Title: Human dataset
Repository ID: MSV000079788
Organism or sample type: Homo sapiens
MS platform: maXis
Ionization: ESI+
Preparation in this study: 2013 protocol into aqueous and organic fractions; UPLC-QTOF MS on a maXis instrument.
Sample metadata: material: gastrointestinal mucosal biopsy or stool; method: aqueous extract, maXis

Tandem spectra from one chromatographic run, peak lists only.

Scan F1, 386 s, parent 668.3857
M/Z	Int. [%]
102.067	34.4
111.040	9.2
117.090	10.0
124.081	29.2
133.086	100.0
134.089	7.9
137.062	12.6
144.076	41.7
146.094	32.5
155.098	15.3
166.088	32.8
174.076	7.5
175.092	14.2
177.111	70.2
188.102	29.7
196.087	8.2
201.111	7.7
210.115	13.8
218.099	13.3
221.137	22.9
232.129	16.8
233.070	10.7
235.794	7.2
262.120	7.3
265.160	7.6
277.094	8.7
331.175	7.7
393.205	7.4
419.223	8.5
438.230	7.3
463.249	7.4
481.260	10.6
613.334	7.7
657.355	9.4

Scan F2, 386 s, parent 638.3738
M/Z	Int. [%]
102.066	50.3
113.061	10.5
117.090	11.4
124.081	52.1
131.067	9.8
133.086	100.0
134.086	14.3
137.063	10.7
144.076	42.5
146.093	32.6
161.048	9.1
166.090	31.7
168.108	14.1
174.073	12.0
177.113	74.2
178.115	14.9
188.102	39.0
189.042	12.5
196.086	21.6
210.116	14.8
218.098	10.1
221.137	29.4
232.130	11.3
233.068	23.0
249.043	9.2
262.124	19.6
277.094	12.1
321.124	10.8
331.173	13.1
419.229	9.7
437.237	10.9
525.294	9.5
602.027	10.0
613.337	13.5
628.022	10.7
635.512	10.3

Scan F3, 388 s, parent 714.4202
M/Z	Int. [%]
89.057	13.8
102.065	36.2
111.075	8.4
113.059	16.7
117.090	12.6
124.079	42.3
133.086	100.0
139.030	9.0
144.075	34.7
146.093	21.3
155.097	8.5
159.103	8.4
165.080	9.0
166.090	44.7
177.112	46.8
187.101	8.5
188.102	39.1
189.045	10.6
190.118	14.6
199.118	8.7
210.115	22.0
212.130	8.5
221.134	18.2
232.128	10.4
233.068	11.5
236.124	8.8
243.118	8.3
254.139	8.4
271.135	9.4
331.170	9.9
393.204	12.0
427.220	9.3
481.255	14.3
655.353	8.7
701.384	12.7

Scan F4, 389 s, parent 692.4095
M/Z	Int. [%]
102.066	69.1
113.060	19.6
124.079	49.3
131.062	34.4
133.086	100.0
137.058	19.4
144.075	60.3
146.092	56.8
155.095	22.0
157.085	11.8
166.088	43.6
168.105	34.8
174.069	31.0
177.110	77.6
188.102	23.1
190.118	15.7
193.109	13.0
196.085	26.7
206.774	12.8
210.116	21.2
222.134	11.9
232.130	15.6
233.073	11.3
243.118	20.2
254.141	15.0
265.137	11.7
295.137	12.3
331.173	12.9
437.228	11.7
525.296	11.8
539.994	17.6
569.314	11.3
602.024	20.3
639.346	12.5
657.366	14.8
678.560	13.1

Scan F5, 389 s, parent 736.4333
M/Z	Int. [%]
102.066	55.5
124.082	36.0
131.058	31.2
133.085	97.7
144.076	51.6
146.093	45.4
155.102	29.1
166.089	100.0
168.104	32.8
175.084	31.9
177.113	71.1
182.062	38.5
188.102	73.9
190.119	33.3
199.123	33.3
207.786	25.0
210.117	28.7
214.118	25.7
219.121	24.1
221.136	24.3
222.143	32.1
232.128	26.6
233.065	24.3
235.796	32.1
254.143	22.0
262.122	21.3
269.126	30.3
276.160	28.0
309.169	21.8
331.168	37.4
481.242	23.6
571.640	23.4
613.337	24.5
689.395	24.8
701.404	24.1
725.402	25.2

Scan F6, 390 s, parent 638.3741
M/Z	Int. [%]
89.060	11.2
102.066	38.7
124.079	41.9
133.085	78.6
137.065	21.4
144.076	74.7
145.016	10.1
146.093	25.9
164.091	9.3
166.089	32.1
168.107	10.0
174.073	15.8
177.112	100.0
188.102	29.4
196.088	9.4
199.090	11.1
199.122	10.1
206.774	9.4
210.114	12.0
218.099	13.0
221.135	27.0
232.128	12.6
233.071	22.6
250.800	10.7
277.094	11.7
295.066	10.3
349.185	10.1
419.883	9.9
437.232	12.4
481.254	11.9
513.277	12.0
525.283	20.5
526.288	12.9
569.312	10.1
602.017	10.8
635.510	10.7

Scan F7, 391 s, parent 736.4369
M/Z	Int. [%]
102.066	25.3
110.075	16.0
124.079	59.5
131.067	18.1
133.087	100.0
137.055	12.5
144.076	49.2
146.065	16.6
146.094	50.4
155.099	29.4
166.089	33.9
168.105	21.0
174.068	16.6
175.086	33.2
177.113	44.2
188.103	40.4
189.043	14.1
204.067	19.5
206.780	12.5
229.116	13.2
254.138	17.0
307.161	12.3
384.387	12.9
437.234	13.2
520.969	12.3
525.289	19.7
601.832	13.7
645.683	12.9
672.377	12.2
675.055	14.2
685.372	22.3
721.195	13.2
725.957	13.8

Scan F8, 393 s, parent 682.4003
M/Z	Int. [%]
102.067	42.7
124.078	20.3
129.108	23.5
131.065	30.1
133.085	100.0
134.087	42.5
144.078	31.0
146.093	32.3
155.097	40.5
165.088	19.7
166.089	40.9
168.105	23.5
175.085	19.5
177.113	54.2
188.103	20.1
199.096	15.1
210.112	21.2
218.094	18.8
221.138	17.5
233.072	16.8
253.990	17.3
254.142	32.3
303.114	14.8
349.181	20.1
463.243	19.5
507.291	18.4
525.284	17.3
613.331	17.3
622.021	95.3
623.032	15.5
642.990	15.7
672.531	15.1
679.237	17.2
679.383	14.6
679.686	16.4
679.735	27.0

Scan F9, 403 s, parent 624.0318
M/Z	Int. [%]
477.988	4.3
540.005	10.6
558.016	4.1
622.029	100.0

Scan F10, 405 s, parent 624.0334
M/Z	Int. [%]
477.988	4.6
540.005	14.5
558.016	4.3
622.029	100.0

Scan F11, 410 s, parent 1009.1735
M/Z	Int. [%]
120.081	100.0
129.101	40.2
136.073	21.6
159.078	18.8
173.125	19.8
175.122	20.7
186.120	40.2
215.136	29.8
216.099	45.3
228.129	18.5
242.149	19.1
243.137	32.5
244.093	19.7
259.109	43.0
277.117	19.8
286.141	20.1
355.147	18.2
388.177	19.0
421.202	28.2
477.237	21.1
541.273	20.9
630.428	21.4
640.298	20.7
698.401	24.6
716.436	34.7
716.944	25.9
717.442	22.7
805.418	23.1
823.515	26.9
824.002	28.3
841.371	25.8
889.037	23.6
889.529	39.6
939.536	18.2
940.065	18.2
992.058	21.4

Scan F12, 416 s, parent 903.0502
M/Z	Int. [%]
129.104	100.0
130.064	36.8
136.074	41.8
141.109	26.7
159.089	37.2
173.132	25.3
181.099	22.1
182.042	21.2
183.148	24.7
185.122	26.9
186.125	38.1
187.101	26.2
193.094	31.5
197.161	20.3
209.133	25.6
216.137	26.2
226.120	21.2
227.178	20.8
230.078	32.2
244.094	20.3
252.143	20.3
300.115	21.7
302.109	23.5
341.149	23.3
356.169	20.3
357.168	21.5
385.203	24.9
395.187	20.8
437.214	20.8
507.246	23.3
622.038	25.8
650.313	21.9
711.380	24.0
716.465	21.0
771.060	24.4
824.013	24.2

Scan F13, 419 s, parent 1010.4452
M/Z	Int. [%]
102.053	34.5
120.080	100.0
129.102	80.3
130.049	27.4
159.074	40.6
187.076	26.6
187.143	27.0
199.104	25.5
201.120	35.3
216.099	34.2
231.091	25.9
243.131	44.8
259.108	45.9
277.116	55.4
287.098	31.9
298.103	25.1
436.223	30.3
477.755	29.3
585.277	32.8
622.035	37.6
630.930	32.1
711.352	25.7
716.442	26.2
716.940	32.6
772.980	30.9
773.481	28.6
823.503	30.3
824.021	55.2
824.509	37.6
824.998	25.7
841.387	28.2
880.504	29.3
889.039	36.9
890.020	27.6
940.049	25.9
997.078	29.0

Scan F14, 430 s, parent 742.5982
M/Z	Int. [%]
110.068	22.8
120.081	59.6
129.099	100.0
136.075	20.7
141.062	17.6
159.090	19.7
168.106	30.9
187.070	25.9
187.149	41.2
205.096	20.5
216.098	33.7
225.126	24.6
228.132	18.4
231.093	25.7
233.058	18.6
237.133	21.1
242.148	23.8
328.149	18.0
344.154	27.1
351.697	17.0
355.165	23.0
399.723	16.8
408.193	18.0
494.277	17.8
524.336	16.8
524.840	32.3
543.350	20.1
549.341	22.4
549.475	17.2
568.603	16.8
593.849	19.5
660.413	17.0
676.304	17.4
716.439	18.6
716.925	19.7
717.449	25.9

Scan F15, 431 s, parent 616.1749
M/Z	Int. [%]
95.051	6.2
121.065	5.8
130.048	7.3
143.078	6.7
196.895	5.8
223.771	6.1
227.889	5.9
227.919	7.3
263.100	7.6
298.904	6.1
304.955	6.0
327.652	6.2
335.185	5.8
368.405	7.0
374.833	5.8
385.449	6.5
410.269	6.0
421.029	6.8
421.507	6.4
467.195	6.5
470.293	6.0
485.139	6.0
486.253	7.2
497.118	7.2
498.136	12.8
520.546	6.1
527.439	9.3
528.303	6.4
528.765	6.1
539.987	8.7
557.162	63.4
558.170	17.4
559.162	8.2
611.575	8.1
614.173	17.9
616.173	100.0

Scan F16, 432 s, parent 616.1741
M/Z	Int. [%]
133.087	3.3
143.047	2.1
146.103	2.1
177.108	2.1
178.137	1.8
227.070	1.8
251.024	1.8
280.065	1.8
286.142	2.0
308.685	1.8
317.017	1.8
354.187	1.9
383.432	1.9
397.855	1.8
428.968	1.8
435.443	2.0
448.910	1.9
460.256	1.9
477.985	2.9
489.449	1.8
491.450	2.2
498.140	3.8
510.123	1.8
526.126	1.9
534.731	2.2
543.146	4.2
555.167	4.4
556.160	3.8
556.242	2.2
557.163	38.0
558.166	14.1
559.165	4.1
601.141	1.8
601.229	2.2
614.178	12.9
616.174	100.0

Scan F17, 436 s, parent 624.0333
M/Z	Int. [%]
477.988	5.8
540.005	11.9
558.017	4.4
622.028	100.0

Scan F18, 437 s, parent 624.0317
M/Z	Int. [%]
393.971	4.0
477.990	6.7
540.004	13.5
558.017	5.0
622.028	100.0

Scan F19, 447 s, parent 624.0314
M/Z	Int. [%]
475.994	4.2
477.988	5.3
540.006	12.6
558.015	4.1
622.029	100.0

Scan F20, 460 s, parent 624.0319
M/Z	Int. [%]
477.987	5.3
540.004	14.0
558.015	4.1
622.028	100.0

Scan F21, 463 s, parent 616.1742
M/Z	Int. [%]
155.095	4.5
207.080	4.3
211.075	4.6
235.066	4.7
235.988	5.9
244.894	4.3
267.942	4.2
319.193	4.1
336.164	5.0
339.226	4.7
365.137	4.1
394.726	4.6
395.078	4.3
408.835	4.5
420.234	4.5
423.242	4.2
438.652	4.2
440.408	5.3
444.179	4.0
445.438	4.8
474.515	4.2
476.568	4.3
482.924	5.1
498.153	8.4
499.188	4.5
516.418	4.9
529.612	4.5
539.999	5.9
555.185	6.0
557.163	33.7
557.553	4.1
558.166	15.2
569.282	4.9
577.054	4.2
614.168	7.4
616.170	100.0

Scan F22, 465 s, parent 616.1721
M/Z	Int. [%]
102.065	6.1
115.075	6.0
126.067	5.9
213.045	5.5
221.129	5.4
244.063	5.8
278.947	5.4
281.038	5.5
305.150	6.6
326.197	6.5
327.784	6.1
340.156	5.6
355.395	6.3
381.420	7.2
384.454	5.8
391.872	6.3
415.981	6.1
419.927	5.9
424.499	6.4
428.762	5.5
469.383	6.2
498.160	6.4
503.676	6.0
510.973	6.5
537.141	6.2
539.034	5.8
542.134	6.0
555.180	6.0
556.173	6.9
557.160	35.8
557.525	7.0
558.012	7.5
558.158	19.5
559.185	8.8
614.169	9.3
616.174	100.0

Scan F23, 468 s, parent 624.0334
M/Z	Int. [%]
477.991	5.2
540.005	13.1
558.015	5.1
622.029	100.0

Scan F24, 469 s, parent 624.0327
M/Z	Int. [%]
477.990	5.5
540.005	13.0
558.015	4.0
622.028	100.0

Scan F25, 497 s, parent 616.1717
M/Z	Int. [%]
133.089	12.3
146.958	13.2
173.087	12.5
177.111	12.7
187.115	12.5
231.958	14.5
241.016	13.4
251.153	15.4
283.024	12.7
325.385	15.0
336.361	12.7
337.197	12.5
339.233	13.4
345.366	11.4
355.785	12.3
360.898	11.6
392.838	15.2
393.948	15.0
402.231	14.1
410.060	12.7
422.886	12.5
436.075	13.2
446.123	12.1
469.176	11.8
472.822	11.8
475.985	12.7
478.077	14.7
487.202	17.9
499.193	11.6
520.905	11.8
524.117	11.6
539.995	16.1
557.153	48.7
558.166	23.4
586.920	13.6
616.176	100.0

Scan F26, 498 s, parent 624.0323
M/Z	Int. [%]
477.987	5.1
540.005	12.8
558.015	4.4
622.029	100.0

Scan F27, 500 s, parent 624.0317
M/Z	Int. [%]
477.987	6.4
540.006	13.2
558.015	5.2
622.029	100.0

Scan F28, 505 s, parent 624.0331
M/Z	Int. [%]
477.987	5.6
540.004	13.3
558.014	4.6
622.029	100.0

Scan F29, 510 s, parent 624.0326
M/Z	Int. [%]
477.987	4.6
540.005	11.8
558.015	4.9
622.029	100.0

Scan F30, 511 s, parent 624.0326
M/Z	Int. [%]
477.988	5.5
540.005	13.4
558.016	4.7
622.029	100.0

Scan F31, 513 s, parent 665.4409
M/Z	Int. [%]
161.971	11.4
205.058	9.7
217.090	9.2
223.084	10.2
258.930	9.7
264.941	9.2
282.903	10.4
289.976	9.2
300.112	11.1
312.941	10.4
334.720	11.9
381.249	9.7
403.748	9.7
406.460	10.4
413.063	9.2
423.467	10.6
430.860	9.6
437.127	9.4
447.916	9.6
469.055	12.9
469.693	11.9
477.985	10.6
479.026	10.1
483.400	9.9
487.105	12.4
514.439	12.4
515.428	9.4
522.014	9.7
527.311	17.5
530.258	9.7
537.468	11.7
538.512	9.4
622.025	100.0
622.694	9.4
623.006	18.2
665.438	70.8

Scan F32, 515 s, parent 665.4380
M/Z	Int. [%]
133.087	14.7
149.897	13.5
169.140	14.2
188.069	13.0
209.130	12.5
226.887	13.5
234.035	15.1
240.022	18.3
258.101	15.4
259.106	14.4
262.094	13.5
300.940	15.6
301.085	15.1
311.885	14.7
313.261	13.9
325.144	13.5
334.036	13.2
339.118	13.9
349.860	15.6
401.816	13.5
417.952	15.1
428.848	12.7
434.845	14.7
466.034	18.3
505.969	16.1
540.016	17.1
547.825	13.5
559.104	18.3
561.526	16.8
586.924	14.2
615.652	15.6
617.337	13.7
622.027	98.8
623.031	22.1
646.679	14.9
665.445	100.0

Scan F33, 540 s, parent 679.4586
M/Z	Int. [%]
120.081	8.5
129.106	7.6
133.082	8.0
134.041	8.9
138.954	8.0
139.055	9.4
166.090	9.2
170.055	9.4
191.121	8.5
265.913	8.8
278.150	8.5
312.213	7.6
323.916	10.2
342.885	8.5
357.138	7.4
371.880	10.2
378.963	11.2
393.983	9.0
407.991	7.6
411.378	7.6
415.246	9.8
419.035	7.8
426.347	8.0
489.471	8.1
496.089	7.4
507.901	8.6
508.255	7.6
523.525	7.7
525.859	8.5
550.325	11.1
564.946	13.9
579.739	8.5
620.789	7.8
622.025	14.0
622.113	7.8
679.458	100.0

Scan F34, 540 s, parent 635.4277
M/Z	Int. [%]
102.064	9.3
104.111	7.9
129.967	10.6
167.040	7.3
177.119	7.6
194.166	7.5
206.951	11.8
210.120	8.9
212.128	10.0
221.997	7.7
254.009	7.9
277.125	7.9
329.812	9.2
343.239	8.5
352.157	7.6
395.121	8.2
405.759	8.5
409.894	7.7
416.358	10.2
430.710	9.2
436.998	10.8
439.907	8.2
443.127	7.9
465.957	8.6
475.804	8.3
487.531	9.8
505.655	7.6
511.077	7.7
517.748	7.6
518.877	8.5
561.007	7.6
561.413	7.9
563.338	8.3
601.927	7.5
633.162	8.6
635.432	100.0

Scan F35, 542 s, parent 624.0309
M/Z	Int. [%]
477.989	4.4
540.005	14.8
558.015	4.4
622.029	100.0

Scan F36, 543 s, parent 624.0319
M/Z	Int. [%]
477.988	5.3
540.005	13.4
558.015	4.9
622.030	100.0

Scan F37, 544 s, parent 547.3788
M/Z	Int. [%]
104.109	10.4
108.994	9.6
133.084	12.3
146.985	9.6
153.003	9.7
184.072	13.2
188.099	9.6
203.014	11.8
228.994	9.7
229.940	8.6
233.105	8.3
238.155	9.1
256.018	9.3
259.956	8.8
260.801	10.2
261.966	9.3
290.852	8.5
295.171	9.7
302.939	12.0
315.170	9.0
318.695	10.7
324.872	8.3
333.861	10.4
340.990	9.1
354.427	11.6
382.844	9.0
397.891	9.6
403.465	9.9
416.115	9.1
434.804	9.1
441.211	13.2
461.171	8.6
461.530	10.1
487.250	9.0
520.996	10.2
547.382	100.0

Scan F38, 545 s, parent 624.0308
M/Z	Int. [%]
477.989	4.5
540.005	12.3
558.014	4.5
622.029	100.0

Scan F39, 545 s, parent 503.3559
M/Z	Int. [%]
85.120	7.4
154.936	7.8
177.114	8.4
201.929	7.7
213.993	7.8
220.937	7.1
226.941	11.7
243.989	7.7
246.098	7.1
268.096	9.2
276.900	9.5
290.835	7.3
302.060	7.1
302.908	8.1
305.904	8.0
321.066	9.2
340.402	9.4
364.852	7.4
365.315	8.2
376.283	7.3
379.280	8.4
386.274	7.7
387.860	7.5
415.182	7.5
417.130	7.5
418.880	7.3
419.499	8.1
422.153	7.7
423.155	9.4
437.181	7.5
440.271	8.0
453.510	7.5
459.251	7.4
466.421	7.1
475.456	8.9
503.355	100.0

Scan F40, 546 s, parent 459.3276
M/Z	Int. [%]
130.935	7.9
136.067	7.5
140.901	7.8
140.998	8.2
187.115	8.1
190.086	8.9
214.879	6.6
231.137	8.9
242.930	6.5
247.934	7.5
253.908	11.4
264.980	6.9
274.000	8.2
274.916	8.4
277.962	8.8
281.112	6.8
289.011	7.2
292.317	8.1
293.001	7.8
293.052	7.3
294.939	6.8
299.223	6.5
305.943	8.1
308.986	10.1
310.306	6.8
323.048	8.9
335.143	7.5
340.017	8.5
351.388	8.1
361.113	7.3
363.871	7.6
378.464	8.6
417.228	8.6
421.120	9.5
430.462	7.5
459.329	100.0
